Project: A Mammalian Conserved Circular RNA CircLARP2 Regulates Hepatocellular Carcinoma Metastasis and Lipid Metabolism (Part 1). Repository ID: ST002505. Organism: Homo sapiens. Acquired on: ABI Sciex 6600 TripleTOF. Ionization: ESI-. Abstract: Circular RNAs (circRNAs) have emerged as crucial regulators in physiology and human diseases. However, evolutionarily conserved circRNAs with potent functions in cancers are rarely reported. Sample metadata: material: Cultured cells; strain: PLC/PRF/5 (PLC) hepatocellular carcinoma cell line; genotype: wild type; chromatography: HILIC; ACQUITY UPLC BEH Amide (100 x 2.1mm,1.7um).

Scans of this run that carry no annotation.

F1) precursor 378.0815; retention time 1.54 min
134.048  9999
80.916  7587
61.990  2062
129.056  1245
293.173  1245
78.915  817
153.033  817
272.073  817
296.082  817
59.014  428
61.983  428
78.923  428
80.962  428
92.921  428
96.957  428
107.033  428
115.038  428
116.044  428
116.073  428
135.041  428
209.067  428
221.153  428

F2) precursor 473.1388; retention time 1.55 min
134.048  9999
353.043  6855
59.012  3427
115.041  3332
322.069  2666
375.024  2666
391.000  2666
354.052  1999
375.016  1999
129.054  1333
129.064  1333
135.944  1333
146.970  1333
255.230  1333
281.244  1333
355.044  1333
61.989  666
78.959  666
80.920  666
111.014  666
116.931  666
135.980  666

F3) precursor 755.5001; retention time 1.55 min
281.248  9999
755.497  6347
282.244  4441
673.479  4441
703.534  3331
391.228  2221
417.233  2221
659.506  2221
674.482  2221
705.529  2221
115.038  1110
134.045  1110
267.225  1110
279.240  1110
281.225  1110
283.234  1110
293.234  1110
307.242  1110
353.045  1110
391.206  1110
473.144  1110
473.270  1110

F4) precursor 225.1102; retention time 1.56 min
61.985  9999
59.012  7499
78.919  7499
107.042  7499
129.054  7499
61.991  5000
106.037  5000
108.045  5000
122.059  5000
138.057  5000
143.112  5000
149.009  5000
41.999  2500
87.005  2500
111.024  2500
115.035  2500
121.048  2500
122.017  2500
129.091  2500
139.997  2500
150.052  2500
195.013  2500

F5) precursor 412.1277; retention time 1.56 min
115.038  9999
376.026  1920
353.043  795
354.052  795
354.068  795
375.021  596
377.030  596
59.017  397
71.052  397
115.082  397
187.096  397
334.289  397
355.057  397

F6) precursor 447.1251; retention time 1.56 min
115.039  9999
134.050  9999
169.093  6001
129.051  3998
148.038  3998
169.104  3998
287.135  3998
287.154  3998
311.079  3998
325.069  3998
375.040  3998
388.066  3998
110.984  1999
174.057  1999
185.061  1999
187.016  1999
221.155  1999
254.228  1999
255.228  1999
274.105  1999
279.251  1999
288.136  1999

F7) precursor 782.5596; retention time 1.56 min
283.269  9999
700.507  9999
730.537  6669
732.547  6669
281.237  3335
281.251  3335
304.232  3335
390.998  3335
700.448  3335

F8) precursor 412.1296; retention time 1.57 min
115.039  9999
134.043  2798
354.060  904
375.024  737
376.037  731
353.045  430
115.079  235

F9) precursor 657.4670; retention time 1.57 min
115.036  9999
375.038  9999
539.418  9999
255.105  5000
353.040  5000
146.968  2500
158.060  2500
580.414  2500

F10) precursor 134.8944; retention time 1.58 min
99.925  9999
134.897  3257
107.051  2114
108.036  1120
66.017  888
92.025  888
93.029  888
77.043  676
93.039  676
106.046  676
107.035  676
61.988  444
65.014  444
81.029  444
83.932  444
93.017  444
97.933  444
105.035  444
59.013  233
66.007  233
76.968  233
78.914  233

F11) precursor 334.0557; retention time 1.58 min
74.009  9999
75.006  4506
115.038  4506
193.051  4506
61.990  2956
166.097  2956
80.964  1549
81.032  1549
99.925  1549
101.020  1549
128.057  1549
134.042  1549
175.022  1549
181.057  1549
190.049  1549
192.047  1549
196.001  1549
227.081  1549
334.058  1549

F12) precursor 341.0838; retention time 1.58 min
341.083  9999
59.014  3571
146.079  2226
94.983  1344
115.038  1344
121.945  1344
96.940  882
129.059  882
139.989  882
211.018  882
217.109  882
239.021  882
281.256  882
41.999  462
61.985  462
64.970  462
78.958  462
87.054  462
95.931  462
96.958  462
106.978  462
124.006  462

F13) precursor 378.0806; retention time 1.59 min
134.047  9999
80.915  5136
61.990  814
96.964  814
129.051  814
80.967  407
115.038  407
236.104  407
296.080  407

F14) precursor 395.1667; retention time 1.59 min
61.991  9999
134.044  9999
283.092  9999
59.013  6664
59.019  6664
129.054  6664
241.081  6664
329.184  6664
99.011  3332
100.933  3332
116.925  3332
186.120  3332
255.073  3332
296.085  3332

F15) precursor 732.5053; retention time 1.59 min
732.502  9999
255.230  5152
134.045  2576
268.230  2576
281.251  2576
327.244  2576
659.510  2576
715.473  2576
78.957  1288
253.223  1288
256.226  1288
268.248  1288
269.239  1288
269.253  1288
270.245  1288
296.077  1288
327.221  1288
391.223  1288
435.270  1288
451.239  1288
451.254  1288
645.433  1288

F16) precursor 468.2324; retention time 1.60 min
171.138  9999
134.048  9125
171.102  4187
353.040  1999
375.032  1999
61.989  1312
93.029  687
119.937  687
129.051  687
148.037  687
152.989  687
172.145  687
339.152  687
341.221  687
352.272  687
371.195  687
408.252  687
450.090  687

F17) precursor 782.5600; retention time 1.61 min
782.562  9999
700.537  5239
730.541  3332
732.578  3332
293.251  2539
730.518  2539
255.226  1666
353.046  1666
695.484  1666
730.586  1666
731.563  1666
732.525  1666
732.593  1666
61.985  873
171.103  873
281.234  873
281.249  873
303.219  873
305.233  873
309.280  873
375.032  873
390.998  873

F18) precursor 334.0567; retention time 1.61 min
74.005  9999
41.997  5000
61.983  5000
115.038  5000
129.056  5000
134.047  5000

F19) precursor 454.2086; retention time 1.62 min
134.047  9999
157.122  1535
353.043  965
157.085  554
296.082  332
354.049  332
59.011  222
96.961  222
107.035  222
139.083  222
391.017  222

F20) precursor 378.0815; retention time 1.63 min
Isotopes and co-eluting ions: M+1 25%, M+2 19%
134.047  9999
80.916  2115
108.048  714
107.038  566
129.057  566
296.077  566
122.061  431
135.054  431
61.985  283
96.964  283
121.051  283
138.052  283
150.054  283

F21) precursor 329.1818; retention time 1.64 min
199.137  9999
129.054  6667
129.097  6667
134.043  6667
201.105  6667
220.143  6667
311.225  6667
59.010  3334
61.985  3334
73.030  3334
98.022  3334
113.032  3334
113.041  3334
115.033  3334
146.019  3334
155.120  3334
171.094  3334
198.965  3334
199.117  3334
200.134  3334
207.061  3334
221.153  3334

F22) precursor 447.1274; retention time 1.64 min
447.132  9999
134.045  1177
255.120  882
287.130  882
80.916  588
129.054  588
148.035  588
150.068  588
169.097  588
279.221  588
279.235  588
311.084  588
329.225  588
388.066  588
59.016  294
78.920  294
78.955  294
82.025  294
114.032  294
115.038  294
149.033  294
149.056  294

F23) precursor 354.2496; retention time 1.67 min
93.033  9999
79.956  4679
274.098  3499
196.046  2758
195.048  2413
273.084  2256
94.036  1765
290.090  1525
289.088  1285
80.967  1181
185.055  877
272.075  877
182.072  658
225.156  658
273.108  658
61.986  439
78.918  439
81.951  439
96.961  439
116.071  439
134.045  439
180.055  439

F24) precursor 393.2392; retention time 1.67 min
354.049  9999
283.082  3293
241.079  2778
134.048  2221
255.087  2221
59.012  1666
115.039  1666
167.007  1666
274.093  1666
355.047  1666
61.992  1111
78.958  1111
93.033  1111
96.959  1111
129.051  1111
129.061  1111
192.045  1111
196.050  1111
255.228  1111
272.082  1111
290.083  1111
375.024  1111

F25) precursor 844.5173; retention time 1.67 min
770.565  9999
281.241  1002
771.564  616

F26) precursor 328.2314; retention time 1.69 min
59.017  9999
61.983  9999
74.023  9999
79.955  9999
115.041  9999
134.040  9999
141.015  9999
149.026  9999
164.048  9999
168.075  9999

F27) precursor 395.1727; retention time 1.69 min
59.012  9999
129.056  9999
61.991  7499
283.080  7499
134.045  5000
186.123  5000
341.083  5000
79.955  2500
115.036  2500
169.014  2500
169.062  2500
176.925  2500
216.057  2500
241.068  2500
315.159  2500
327.175  2500
329.176  2500

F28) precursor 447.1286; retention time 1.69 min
447.132  9999
167.015  897
80.915  598
134.045  598
244.116  598
255.102  598
255.116  598
279.233  598
287.147  598
358.995  598
388.069  598
59.011  299
78.959  299
115.035  299
129.057  299
148.037  299
150.049  299
152.998  299
157.072  299
158.035  299
165.043  299
169.087  299

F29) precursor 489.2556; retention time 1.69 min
407.253  9999
447.123  3772
447.153  3772
61.990  2514
167.009  2514
78.959  1257
129.053  1257
134.048  1257
239.241  1257
408.255  1257

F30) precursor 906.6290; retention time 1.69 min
832.610  9999
146.961  6664
407.256  6664
770.588  6664
115.036  3332
141.020  3332
148.040  3332
407.239  3332
742.522  3332
770.561  3332
824.545  3332
